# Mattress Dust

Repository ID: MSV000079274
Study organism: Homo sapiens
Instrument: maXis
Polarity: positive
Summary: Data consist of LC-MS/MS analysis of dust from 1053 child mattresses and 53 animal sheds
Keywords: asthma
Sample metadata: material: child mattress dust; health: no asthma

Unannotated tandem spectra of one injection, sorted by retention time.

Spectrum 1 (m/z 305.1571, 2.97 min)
high, >33%: 305.1573, 194.0847
mid, 8-33%: 275.0488, 195.0915, 226.0739, 303.0264
low, <8%: 285.0517, 193.0727, 196.0956, 294.0256, 276.0507

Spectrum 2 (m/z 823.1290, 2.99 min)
high, >33%: 275.0488
mid, 8-33%: 276.0520, 277.0465

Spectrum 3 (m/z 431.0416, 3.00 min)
high, >33%: 275.0477
mid, 8-33%: 367.0246, 276.0503, 297.0298, 194.0853, 331.0072, 349.0151, 312.9914, 226.0757, 277.0449
low, <8%: 368.0255, 312.0313, 298.0367, 385.0414, 303.0283, 369.0279, 332.0094, 193.0738, 299.0277, 313.9910

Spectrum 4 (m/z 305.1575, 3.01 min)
high, >33%: 305.1564
mid, 8-33%: 275.0468, 195.0928, 194.0831
low, <8%: 193.0731, 226.0737, 196.0904, 284.0512, 266.0339, 212.0873

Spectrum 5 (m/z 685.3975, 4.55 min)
high, >33%: 685.3976

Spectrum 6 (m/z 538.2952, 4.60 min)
high, >33%: 538.2934
mid, 8-33%: 177.1117
low, <8%: 133.0851, 144.0777, 535.2924

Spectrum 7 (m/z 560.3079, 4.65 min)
high, >33%: 560.3071
low, <8%: 557.8028, 166.0896, 557.3004

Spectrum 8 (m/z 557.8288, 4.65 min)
high, >33%: 133.0847, 144.0759, 166.0879, 177.1105

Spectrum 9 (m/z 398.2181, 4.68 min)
high, >33%: 398.2177
mid, 8-33%: 395.7117, 177.1118

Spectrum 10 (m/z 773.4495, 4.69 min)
high, >33%: 773.4459

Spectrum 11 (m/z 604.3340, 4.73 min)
high, >33%: 604.3335
mid, 8-33%: 133.0852
low, <8%: 177.1117, 144.0751, 601.8208

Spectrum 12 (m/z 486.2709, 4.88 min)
high, >33%: 486.2733
low, <8%: 483.2540, 158.0917, 177.1134, 144.0784, 483.7633, 161.1186

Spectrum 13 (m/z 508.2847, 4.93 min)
high, >33%: 508.2822
mid, 8-33%: 144.0768, 505.7828
low, <8%: 117.0929, 133.0858, 506.2741

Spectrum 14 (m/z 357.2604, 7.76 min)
high, >33%: 357.2605
mid, 8-33%: 282.2799
low, <8%: 283.2808, 130.0511

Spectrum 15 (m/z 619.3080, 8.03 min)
high, >33%: 619.3076
low, <8%: 499.3553, 309.2794, 617.4238, 539.3469

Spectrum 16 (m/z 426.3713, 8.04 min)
high, >33%: 322.3098, 323.3118
mid, 8-33%: 307.2606
low, <8%: 109.1016, 324.3150

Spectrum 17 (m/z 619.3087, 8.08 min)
high, >33%: 619.3091
mid, 8-33%: 499.3564
low, <8%: 539.3519, 500.3611, 133.0872, 177.1113, 239.0839, 501.3647, 617.4184, 309.2753, 213.2202, 257.2428

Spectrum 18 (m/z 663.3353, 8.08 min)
high, >33%: 663.3360
low, <8%: 543.3872, 561.3959, 563.4052, 544.3850, 583.3802, 545.3930

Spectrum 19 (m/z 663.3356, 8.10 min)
high, >33%: 663.3355
low, <8%: 543.3905, 563.3975, 544.3881, 562.4028, 661.4078, 177.1117, 257.2424

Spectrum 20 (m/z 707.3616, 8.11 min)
high, >33%: 707.3605
low, <8%: 607.4221, 606.4221, 587.4124

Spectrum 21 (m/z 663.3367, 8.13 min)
high, >33%: 663.3351
low, <8%: 544.3920, 543.3943, 561.4185

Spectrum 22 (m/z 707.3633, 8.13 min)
high, >33%: 707.3621
low, <8%: 587.4029, 607.4277, 605.4257, 608.4283, 588.4307

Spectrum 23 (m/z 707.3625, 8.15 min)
high, >33%: 707.3626
low, <8%: 587.4060, 607.4332, 606.4248, 605.4211, 309.2826, 133.0857, 608.4382

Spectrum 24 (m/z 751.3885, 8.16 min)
high, >33%: 751.3885
low, <8%: 650.4557, 649.4462, 177.1078, 651.4542, 133.0828

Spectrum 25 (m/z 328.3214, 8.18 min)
high, >33%: 328.3214
mid, 8-33%: 104.0703

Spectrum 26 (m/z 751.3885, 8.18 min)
high, >33%: 751.3876
low, <8%: 651.4738, 649.4536, 650.4512, 652.4414, 177.1127

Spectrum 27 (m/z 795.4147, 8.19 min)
high, >33%: 795.4125
mid, 8-33%: 694.4683

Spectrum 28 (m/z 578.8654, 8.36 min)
high, >33%: 578.8635
mid, 8-33%: 333.1909, 133.0881, 289.1632
low, <8%: 166.0925, 177.1113, 377.2245

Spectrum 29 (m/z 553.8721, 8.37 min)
high, >33%: 551.3521, 177.1126, 133.0860, 377.2143, 552.3596, 144.0749, 333.1891, 289.1571
mid, 8-33%: 188.1024, 166.0888, 169.1928, 102.0698, 419.2260

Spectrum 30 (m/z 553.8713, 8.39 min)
high, >33%: 551.3524, 133.0857, 552.3578
mid, 8-33%: 144.0752, 177.1115, 166.0890, 333.1878, 419.2189, 188.1042, 221.1365, 287.1437, 385.2530, 199.0952, 421.2402, 378.2134

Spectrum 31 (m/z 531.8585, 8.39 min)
high, >33%: 133.0854, 177.1116, 144.0756, 333.1865, 166.0904, 377.2132, 375.1955
mid, 8-33%: 289.1635, 221.1346, 481.2568, 399.2753, 102.0689, 331.1721, 419.2184, 334.1898, 525.2838

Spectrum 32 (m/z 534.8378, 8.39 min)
high, >33%: 534.8372
mid, 8-33%: 177.1110, 133.0858
low, <8%: 333.1873, 166.0897, 289.1599, 144.0773, 334.1939

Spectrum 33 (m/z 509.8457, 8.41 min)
high, >33%: 507.3275, 133.0864, 177.1123, 333.1875, 508.3324
mid, 8-33%: 144.0777, 289.1629, 377.2153, 399.2685, 221.1380, 481.2557, 375.1969, 166.0910, 378.2189, 421.2299, 102.0664, 331.1707, 127.1477, 287.1476, 155.1015

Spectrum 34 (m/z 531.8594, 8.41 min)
high, >33%: 144.0779, 133.0849, 177.1096, 289.1618, 166.0889, 375.2014, 525.2856
mid, 8-33%: 102.0692, 247.1981, 331.1646, 333.1897

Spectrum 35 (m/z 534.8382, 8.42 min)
high, >33%: 534.8377
mid, 8-33%: 144.0764, 333.1839
low, <8%: 133.0902

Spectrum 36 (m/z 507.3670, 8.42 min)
high, >33%: 133.0845, 333.1858, 144.0751, 177.1093, 377.2150, 289.1602, 221.1400
mid, 8-33%: 124.0772, 421.2132, 155.0990, 397.1743

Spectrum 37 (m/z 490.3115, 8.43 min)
high, >33%: 490.3105
low, <8%: 177.1120, 133.0852, 144.0759, 333.1862, 377.2107, 289.1624, 331.1690, 481.2633, 188.1019, 487.8077, 221.1382, 487.3113, 419.2235, 488.3070, 385.2474, 437.2455, 334.1932, 290.1709, 471.3390, 487.3584, 166.0919

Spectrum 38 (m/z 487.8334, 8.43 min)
high, >33%: 133.0853, 177.1116, 333.1872, 144.0755, 377.2111, 289.1599, 481.2583, 375.1981
mid, 8-33%: 419.2242, 465.2820, 287.1431, 166.0925, 463.2490

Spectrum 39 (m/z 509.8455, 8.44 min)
high, >33%: 507.3278, 508.3308
mid, 8-33%: 133.0857, 144.0761
low, <8%: 177.1104, 289.1621, 188.1028, 243.1246, 421.2239, 171.0648, 333.1841

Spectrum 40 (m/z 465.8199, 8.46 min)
high, >33%: 463.3033, 464.3076
mid, 8-33%: 144.0747, 133.0854, 377.2116, 177.1114, 333.1878, 375.1982, 289.1622, 287.1476
low, <8%: 331.1670, 437.2341, 421.2430, 221.1308, 399.2776, 117.0896, 166.0864
